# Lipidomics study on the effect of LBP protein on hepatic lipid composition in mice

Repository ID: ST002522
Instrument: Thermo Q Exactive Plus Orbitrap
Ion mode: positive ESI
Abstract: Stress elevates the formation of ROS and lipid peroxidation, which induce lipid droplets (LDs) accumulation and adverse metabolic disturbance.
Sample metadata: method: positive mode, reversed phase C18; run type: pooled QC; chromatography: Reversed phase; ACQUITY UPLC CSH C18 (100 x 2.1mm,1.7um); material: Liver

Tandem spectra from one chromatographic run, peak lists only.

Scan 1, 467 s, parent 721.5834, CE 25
peakList = [(86.0968, 3.5), (184.0729, 100.0)]

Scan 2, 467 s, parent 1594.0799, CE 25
peakList = [(86.0968, 3.6), (184.0728, 100.0), (806.5672, 21.6)]

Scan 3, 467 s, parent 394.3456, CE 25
peakList = [(195.1230, 0.5), (394.3463, 100.0)]

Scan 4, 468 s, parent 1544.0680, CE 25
peakList = [(86.0968, 2.9), (184.0728, 100.0), (756.5518, 24.5)]

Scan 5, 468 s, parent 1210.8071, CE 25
peakList = [(203.1063, 3.5), (259.1685, 100.0)]

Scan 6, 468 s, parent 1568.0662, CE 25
peakList = [(86.0968, 3.6), (184.0729, 100.0), (185.0763, 6.0), (780.5523, 9.8), (781.5557, 9.5)]

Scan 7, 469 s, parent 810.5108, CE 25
peakList = [(86.0969, 5.8), (120.9660, 4.0), (124.9997, 2.6), (164.0079, 7.3), (184.0730, 100.0), (185.0765, 40.5), (186.0774, 39.6), (187.0807, 8.1), (339.2889, 2.3), (625.5155, 12.0), (647.5000, 3.1), (669.4839, 21.4), (767.4614, 6.2)]

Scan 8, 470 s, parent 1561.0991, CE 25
peakList = [(86.0968, 4.0), (184.0729, 100.0), (185.0762, 6.0), (780.5523, 10.6), (781.5557, 10.6), (1561.1031, 3.4)]

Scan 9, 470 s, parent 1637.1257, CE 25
peakList = [(86.0968, 5.7), (184.0729, 100.0), (185.0763, 5.4), (198.0883, 2.2), (646.4880, 2.0), (806.5684, 4.8), (807.5703, 4.5), (830.5648, 5.7), (831.5703, 5.6), (1637.1356, 2.7)]

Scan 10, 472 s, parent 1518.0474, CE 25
peakList = [(86.0968, 3.5), (184.0729, 100.0), (756.5522, 4.4), (780.5518, 18.3)]

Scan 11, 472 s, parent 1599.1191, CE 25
peakList = [(86.0968, 5.8), (124.9996, 2.0), (184.0729, 100.0), (185.0764, 7.0), (198.0887, 3.1), (597.4865, 3.9), (619.4693, 2.1), (780.5521, 4.5), (781.5571, 4.0), (818.5674, 3.5), (819.5720, 4.3), (1599.1228, 4.3)]

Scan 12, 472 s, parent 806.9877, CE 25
peakList = [(86.0968, 5.0), (124.9997, 2.5), (184.0729, 100.0)]

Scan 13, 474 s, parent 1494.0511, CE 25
peakList = [(86.0968, 2.7), (184.0728, 100.0), (575.5018, 5.5), (756.5519, 24.9)]

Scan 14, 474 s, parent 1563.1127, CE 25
peakList = [(86.0968, 3.9), (184.0728, 100.0), (185.0761, 6.3), (756.5519, 6.0), (757.5549, 5.7), (806.5676, 5.5), (807.5707, 5.9), (1563.1160, 4.5)]

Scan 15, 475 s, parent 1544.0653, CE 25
peakList = [(86.0968, 3.3), (184.0729, 100.0), (185.0761, 2.3), (756.5524, 9.7), (781.5554, 2.3), (806.5699, 10.6)]

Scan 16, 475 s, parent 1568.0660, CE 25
peakList = [(86.0967, 4.0), (184.0728, 100.0), (185.0762, 6.2), (780.5510, 3.7), (781.5553, 3.7), (806.5699, 7.7), (807.5728, 7.7)]

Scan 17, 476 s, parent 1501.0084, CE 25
peakList = [(79.0546, 3.9), (81.0703, 5.2), (91.0545, 4.9), (95.0859, 5.7), (119.0857, 4.2), (131.0856, 4.0), (184.0730, 21.9), (311.2572, 25.2), (312.2607, 8.4), (313.2715, 4.2), (597.4873, 73.6), (598.4904, 60.8), (621.4872, 100.0), (622.4905, 93.2)]

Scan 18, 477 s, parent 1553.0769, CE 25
peakList = [(86.0969, 4.1), (184.0729, 100.0), (621.4855, 2.3), (622.4886, 3.0), (623.4939, 2.9), (648.5052, 3.0), (791.4803, 3.3), (806.5754, 18.4)]

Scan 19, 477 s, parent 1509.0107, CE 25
peakList = [(79.0547, 2.1), (81.0704, 2.0), (91.0544, 2.7), (95.0859, 2.1), (184.0730, 3.7), (313.2728, 2.9), (621.4866, 100.0)]

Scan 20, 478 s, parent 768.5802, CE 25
peakList = [(86.0968, 4.1), (88.1124, 53.9), (124.9998, 2.2), (184.0730, 100.0)]

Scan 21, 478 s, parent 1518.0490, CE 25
peakList = [(86.0968, 3.2), (184.0730, 100.0), (756.5521, 17.5), (780.5522, 4.3)]

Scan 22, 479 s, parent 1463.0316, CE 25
peakList = [(86.0967, 2.9), (184.0730, 100.0), (782.5677, 19.8)]

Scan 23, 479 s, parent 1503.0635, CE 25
peakList = [(86.0968, 3.9), (184.0730, 100.0), (185.0766, 9.1), (756.5522, 8.9), (757.5555, 8.4), (783.5652, 2.0)]

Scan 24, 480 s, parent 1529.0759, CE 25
peakList = [(86.0968, 3.0), (184.0729, 100.0), (782.5678, 20.4)]

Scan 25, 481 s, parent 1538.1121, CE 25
peakList = [(86.0968, 3.7), (184.0729, 100.0), (756.5522, 12.6), (782.5679, 12.7), (1538.1144, 4.4)]

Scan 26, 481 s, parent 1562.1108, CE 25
peakList = [(86.0968, 4.4), (184.0729, 100.0), (198.0886, 2.1), (780.5518, 9.4), (782.5680, 9.3), (806.5669, 2.1), (1562.1174, 4.2)]

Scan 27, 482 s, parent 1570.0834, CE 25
peakList = [(86.0968, 3.7), (184.0729, 100.0), (185.0762, 6.4), (782.5678, 11.6), (783.5711, 11.5)]

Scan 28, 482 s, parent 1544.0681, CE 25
peakList = [(86.0968, 3.3), (184.0730, 100.0), (185.0764, 6.5), (756.5536, 2.4), (757.5558, 2.4), (782.5677, 10.4), (783.5718, 9.9)]

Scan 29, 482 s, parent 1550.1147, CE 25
peakList = [(86.0968, 3.9), (184.0729, 100.0), (185.0761, 6.3), (768.5523, 6.7), (769.5557, 6.5), (782.5678, 6.7), (783.5712, 6.8)]

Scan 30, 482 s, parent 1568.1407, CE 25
peakList = [(86.0968, 5.1), (184.0729, 100.0), (185.0763, 19.0), (186.0773, 9.6), (782.5666, 2.7), (783.5717, 7.3), (784.5743, 8.8), (785.5775, 6.5), (1568.1469, 5.5)]

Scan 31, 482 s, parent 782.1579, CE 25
peakList = [(86.0968, 4.0), (184.0729, 100.0)]

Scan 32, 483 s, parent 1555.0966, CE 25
peakList = [(86.0968, 4.2), (184.0730, 100.0), (185.0765, 4.7), (768.5533, 3.9), (782.5676, 7.7), (783.5717, 7.8), (805.5546, 2.1), (806.5652, 3.9)]

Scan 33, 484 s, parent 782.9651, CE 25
peakList = [(86.0968, 4.2), (124.9997, 2.3), (184.0729, 100.0)]

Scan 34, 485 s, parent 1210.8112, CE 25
peakList = [(203.1062, 4.7), (259.1685, 100.0), (415.1743, 2.9)]

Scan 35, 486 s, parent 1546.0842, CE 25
peakList = [(86.0968, 3.3), (184.0729, 100.0), (185.0763, 6.6), (782.5680, 12.5), (783.5714, 12.3)]

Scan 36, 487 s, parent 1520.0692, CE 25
peakList = [(86.0968, 3.4), (184.0729, 100.0), (185.0763, 6.5), (756.5522, 6.4), (757.5547, 6.1), (782.5682, 5.7), (783.5717, 5.8), (807.5697, 2.2)]

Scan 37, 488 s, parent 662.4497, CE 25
peakList = [(211.1346, 5.5), (227.0632, 77.3), (269.1101, 15.6), (324.1770, 5.0), (436.3024, 52.9), (620.4024, 2.0), (662.4493, 100.0)]

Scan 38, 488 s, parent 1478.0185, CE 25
peakList = [(81.0694, 5.4), (95.0858, 4.7), (184.0727, 5.3), (203.1789, 3.5), (263.2363, 3.0), (313.2719, 5.2), (314.2772, 3.0), (337.2729, 22.7), (573.4861, 94.2), (597.4863, 11.4), (598.4906, 16.5), (599.4932, 7.7), (623.5024, 100.0), (764.5200, 2.9)]

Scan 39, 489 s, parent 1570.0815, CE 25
peakList = [(86.0968, 4.4), (146.9816, 2.1), (184.0730, 100.0), (756.5527, 2.3), (782.5717, 3.6), (805.5536, 2.6), (806.5676, 16.4)]

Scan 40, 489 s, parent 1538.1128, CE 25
peakList = [(86.0968, 3.8), (184.0728, 100.0), (756.5523, 12.1), (782.5679, 11.9), (1538.1133, 4.0)]

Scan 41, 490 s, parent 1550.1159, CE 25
peakList = [(86.0968, 4.8), (184.0729, 100.0), (198.0886, 2.1), (756.5524, 9.8), (794.5696, 9.2), (1550.1115, 3.4)]

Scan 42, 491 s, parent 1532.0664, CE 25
peakList = [(86.0968, 3.8), (184.0728, 100.0), (756.5517, 18.5), (794.5696, 2.6)]

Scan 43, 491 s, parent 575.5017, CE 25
peakList = [(81.0703, 23.2), (83.0859, 10.2), (85.1016, 7.6), (93.0702, 4.5), (95.0858, 24.0), (97.1014, 6.2), (109.1013, 13.6), (121.1012, 5.5), (123.1167, 10.5), (135.1165, 4.1), (137.1322, 4.8), (239.2368, 6.4), (263.2363, 5.5), (575.5006, 100.0)]

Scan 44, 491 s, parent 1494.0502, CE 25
peakList = [(86.0968, 3.0), (184.0729, 100.0), (756.5522, 26.5)]

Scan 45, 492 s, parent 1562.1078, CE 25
peakList = [(86.0968, 4.6), (184.0730, 100.0), (198.0887, 2.1), (756.5524, 10.6), (806.5675, 11.0), (1562.1169, 3.8)]

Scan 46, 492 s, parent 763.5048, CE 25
peakList = [(79.0546, 3.8), (81.0702, 4.1), (83.0859, 3.6), (91.0544, 4.8), (93.0703, 4.6), (95.0856, 4.3), (97.1014, 3.7), (105.0700, 3.2), (117.0698, 3.2), (119.0852, 3.1), (131.0854, 3.7), (184.0729, 4.2), (621.4871, 6.4), (622.4902, 100.0)]

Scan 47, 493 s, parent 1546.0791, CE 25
peakList = [(86.0968, 4.7), (146.9812, 2.3), (184.0729, 100.0), (185.0764, 7.4), (595.4677, 3.8), (719.4598, 2.4), (756.5531, 9.6), (757.5555, 9.3), (778.5353, 4.2), (782.5701, 2.8), (783.5729, 3.2)]

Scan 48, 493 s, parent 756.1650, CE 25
peakList = [(86.0969, 3.9), (184.0730, 100.0)]

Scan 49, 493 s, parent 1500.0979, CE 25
peakList = [(86.0968, 3.6), (184.0729, 100.0), (744.5527, 12.8), (756.5522, 13.2), (1500.1001, 5.3)]

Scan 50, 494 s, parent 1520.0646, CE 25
peakList = [(86.0968, 2.9), (184.0729, 100.0), (756.5521, 18.4), (782.5685, 2.1), (806.5673, 2.7)]

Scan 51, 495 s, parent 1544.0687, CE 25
peakList = [(86.0968, 3.2), (184.0730, 100.0), (185.0764, 6.3), (806.5677, 12.2), (807.5710, 14.0)]

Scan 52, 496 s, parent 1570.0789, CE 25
peakList = [(86.0968, 3.6), (184.0729, 100.0), (806.5676, 23.3)]

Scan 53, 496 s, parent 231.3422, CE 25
peakList = [(115.4035, 100.0), (165.9393, 82.5)]

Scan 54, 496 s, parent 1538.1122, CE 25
peakList = [(78.6694, 2.7), (86.0968, 4.3), (174.9968, 2.0), (184.0729, 100.0), (185.0762, 5.2), (262.9136, 2.1), (301.2216, 5.5), (731.5356, 2.8), (756.5499, 5.9), (782.5661, 6.8), (806.5635, 2.2), (807.5654, 2.8), (808.5836, 2.2), (1538.0991, 4.3)]

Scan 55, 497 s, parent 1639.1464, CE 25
peakList = [(86.0968, 5.4), (124.9997, 2.0), (184.0730, 100.0), (185.0764, 5.5), (198.0888, 2.8), (550.3290, 2.0), (806.5686, 6.0), (807.5715, 6.0), (832.5840, 5.9), (833.5873, 5.7)]

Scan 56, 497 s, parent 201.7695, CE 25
peakList = [(76.9011, 70.1), (164.7722, 84.2), (198.3339, 100.0)]

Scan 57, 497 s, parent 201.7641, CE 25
peakList = [(80.0735, 81.3), (98.2659, 88.9), (126.2150, 87.9), (168.0362, 100.0)]

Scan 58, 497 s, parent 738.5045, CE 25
peakList = [(79.0547, 4.0), (81.0703, 6.6), (91.0546, 5.6), (93.0701, 4.6), (95.0858, 8.4), (109.1011, 4.6), (117.0698, 4.1), (119.0854, 3.9), (131.0853, 5.3), (201.1637, 3.5), (239.2361, 4.3), (311.2563, 3.8), (313.2726, 47.4), (597.4865, 100.0)]

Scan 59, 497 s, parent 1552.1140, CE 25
peakList = [(86.0968, 4.1), (184.0729, 100.0), (185.0764, 11.7), (744.5524, 4.4), (745.5552, 7.0), (746.5580, 3.5), (806.5681, 3.8), (807.5715, 6.6), (808.5743, 4.4), (1552.1221, 4.1)]

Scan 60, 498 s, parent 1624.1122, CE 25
peakList = [(86.0968, 15.6), (146.9817, 6.0), (184.0730, 100.0), (185.0769, 5.5), (198.0886, 8.0), (550.3276, 8.6), (645.4846, 20.7), (646.4884, 11.5), (769.4764, 12.8), (770.4831, 7.8), (806.5672, 12.6), (807.5721, 8.2), (828.5484, 18.2), (829.5518, 13.4)]

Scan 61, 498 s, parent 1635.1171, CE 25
peakList = [(86.0968, 27.5), (92.0583, 3.2), (146.9814, 29.5), (184.0727, 7.3), (198.0882, 8.3), (623.5021, 10.3), (624.5052, 7.8), (645.4843, 100.0), (646.4875, 75.2), (769.4769, 56.7), (770.4799, 52.1), (828.5493, 89.0), (829.5522, 80.5), (1635.1105, 7.3)]

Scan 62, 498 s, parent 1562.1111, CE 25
peakList = [(86.0968, 3.8), (184.0729, 100.0), (185.0762, 6.0), (756.5522, 6.5), (757.5556, 6.1), (806.5676, 6.4), (807.5709, 6.9)]

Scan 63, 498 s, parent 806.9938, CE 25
peakList = [(86.0968, 5.0), (124.9997, 2.7), (184.0729, 100.0)]

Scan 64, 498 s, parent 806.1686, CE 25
peakList = [(86.0968, 4.7), (124.9998, 2.1), (184.0729, 100.0)]

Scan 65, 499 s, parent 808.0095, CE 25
peakList = [(86.0968, 5.0), (124.9996, 2.8), (184.0730, 100.0), (185.0763, 12.5)]

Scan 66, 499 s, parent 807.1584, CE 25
peakList = [(86.0968, 5.8), (124.9997, 3.0), (184.0730, 100.0), (185.0763, 4.2)]

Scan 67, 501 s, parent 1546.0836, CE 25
peakList = [(86.0967, 3.1), (184.0726, 100.0), (806.5664, 25.1)]

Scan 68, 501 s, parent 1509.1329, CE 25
peakList = [(86.0967, 3.5), (184.0727, 100.0), (185.0759, 6.5), (703.5732, 2.3), (704.5770, 2.0), (806.5671, 3.8), (807.5705, 4.4)]

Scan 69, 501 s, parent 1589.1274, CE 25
peakList = [(86.0968, 4.2), (184.0729, 100.0), (185.0763, 6.3), (782.5677, 5.4), (783.5712, 5.3), (806.5679, 5.9), (807.5709, 5.9), (1589.1323, 3.8)]

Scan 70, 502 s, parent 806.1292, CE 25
peakList = [(86.0968, 4.7), (124.9996, 2.7), (184.0729, 100.0)]

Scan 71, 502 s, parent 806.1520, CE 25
peakList = [(86.0968, 4.7), (124.9997, 2.3), (184.0729, 100.0)]

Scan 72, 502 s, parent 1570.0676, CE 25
peakList = [(86.0968, 3.6), (184.0729, 100.0), (806.5677, 22.6)]

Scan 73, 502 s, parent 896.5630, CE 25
peakList = [(79.0547, 2.6), (81.0703, 4.1), (91.0545, 3.3), (93.0702, 2.4), (95.0858, 4.7), (109.1012, 3.2), (119.0856, 2.5), (131.0852, 2.8), (158.0809, 5.5), (176.0915, 3.4), (220.0364, 9.9), (239.2361, 2.9), (313.2724, 3.5), (623.5018, 100.0)]

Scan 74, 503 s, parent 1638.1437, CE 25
peakList = [(86.0967, 5.8), (124.9996, 2.7), (184.0725, 100.0), (198.0884, 2.2), (806.5673, 7.7), (832.5828, 7.6)]

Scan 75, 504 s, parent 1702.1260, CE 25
peakList = [(86.0968, 4.4), (124.9998, 2.1), (184.0730, 100.0), (806.5681, 28.4)]

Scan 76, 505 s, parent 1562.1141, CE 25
peakList = [(86.0968, 4.3), (184.0729, 100.0), (756.5521, 10.7), (806.5677, 11.8), (1562.1136, 4.5)]

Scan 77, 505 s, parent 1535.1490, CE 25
peakList = [(86.0968, 3.7), (184.0729, 100.0), (703.5738, 4.8), (832.5838, 9.7)]

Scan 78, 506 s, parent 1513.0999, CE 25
peakList = [(86.0968, 3.6), (184.0729, 100.0), (185.0761, 7.1), (706.5373, 6.2), (707.5402, 5.3), (806.5679, 5.4), (807.5709, 6.5), (1513.1041, 4.0)]

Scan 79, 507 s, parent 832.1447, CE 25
peakList = [(86.0968, 4.5), (124.9997, 2.3), (184.0729, 100.0)]

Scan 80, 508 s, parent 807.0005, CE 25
peakList = [(86.0968, 4.4), (124.9996, 2.3), (184.0729, 100.0)]

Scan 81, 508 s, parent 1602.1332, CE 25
peakList = [(86.0968, 5.7), (124.9996, 2.0), (184.0729, 100.0), (185.0762, 4.5), (198.0885, 2.5), (770.5695, 6.9), (832.5835, 7.6), (1602.1417, 3.6)]

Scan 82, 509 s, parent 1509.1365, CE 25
peakList = [(86.0968, 3.3), (184.0728, 100.0), (703.5737, 4.4), (806.5672, 9.0)]

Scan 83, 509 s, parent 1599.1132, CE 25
peakList = [(86.0968, 4.1), (124.9996, 2.1), (184.0728, 100.0), (185.0760, 6.0), (806.5678, 10.2), (807.5707, 10.2)]

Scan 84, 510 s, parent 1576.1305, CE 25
peakList = [(86.0968, 4.4), (184.0729, 100.0), (185.0763, 2.1), (770.5688, 8.1), (806.5674, 9.2), (1576.1288, 3.7)]

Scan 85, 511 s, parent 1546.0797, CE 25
peakList = [(86.0968, 3.9), (184.0728, 100.0), (806.5671, 13.6), (832.5826, 9.2)]

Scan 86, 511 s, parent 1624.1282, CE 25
peakList = [(86.0968, 4.5), (124.9996, 2.2), (184.0728, 100.0), (185.0761, 6.0), (832.5835, 9.9), (833.5865, 10.7)]

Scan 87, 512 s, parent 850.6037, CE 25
peakList = [(81.0703, 3.8), (86.0967, 4.8), (95.0858, 6.0), (102.1281, 3.9), (109.1015, 3.8), (170.0575, 5.4), (184.0729, 100.0), (239.2361, 4.8), (551.5018, 20.5), (576.5055, 4.9), (577.5169, 51.9), (623.5027, 27.4), (806.5674, 8.2), (850.5942, 4.0)]

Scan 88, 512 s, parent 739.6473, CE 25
peakList = [(86.0968, 3.7), (124.9998, 2.0), (184.0730, 100.0), (185.0764, 13.9), (598.4910, 4.8)]

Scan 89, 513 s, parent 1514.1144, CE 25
peakList = [(86.0968, 3.9), (184.0728, 100.0), (732.5525, 10.5), (782.5677, 10.5), (1514.1150, 3.9)]

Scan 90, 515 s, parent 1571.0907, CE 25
peakList = [(86.0967, 3.5), (184.0728, 100.0), (185.0762, 6.9), (806.5663, 12.8), (807.5699, 12.5)]

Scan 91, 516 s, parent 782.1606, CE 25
peakList = [(86.0968, 3.8), (184.0729, 100.0)]
